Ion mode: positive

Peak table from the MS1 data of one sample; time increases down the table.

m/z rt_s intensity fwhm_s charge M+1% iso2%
640.599 946 2.1e1 4 - - -
661.664 946 1.8e1 5 - - -
540.549 947 5.5e1 31 - - -
534.505 947 3.7e1 6 - - -
624.639 947 3.1e1 5 - - -
551.537 947 2.8e1 6 - - -
136.021 947 1.2e1 6 - - -
524.516 947 5.4e1 9 - - -
573.393 947 2.9e1 7 - - -
656.619 947 2.7e1 4 - - -
556.575 947 2.0e1 5 - - -
109.021 947 1.5e1 7 - - -
304.898 947 1.2e1 4 - - -
582.592 948 4.4e1 7 - - -
573.403 948 3.7e1 6 - - -
508.484 948 3.6e1 11 - - -
406.330 948 2.3e1 5 - - -
103.959 948 2.0e1 15 - - -
678.696 948 1.8e1 7 - - -
700.679 948 1.7e1 5 - - -
661.456 948 1.5e1 6 - - -
112.091 948 1.5e1 7 - - -
598.625 948 2.9e1 3 - - -
630.601 948 2.9e1 6 - - -
617.581 948 2.5e1 5 - - -
383.285 948 2.2e1 7 - - -
511.492 948 1.8e1 4 - - -
649.641 948 1.8e1 6 - - -
487.356 948 1.5e1 4 - - -
137.968 948 1.4e1 5 - - -
507.263 949 4.2e1 4 - - -
498.499 949 3.4e1 5 - - -
165.990 949 2.3e1 7 - - -
182.195 949 1.7e1 4 - - -
523.506 949 1.5e1 5 - - -
714.685 949 1.2e1 5 - - -
156.989 949 1.1e1 4 - - -
605.584 949 2.9e1 11 - - -
158.965 949 2.2e1 6 - - -
666.692 949 1.9e1 4 - - -
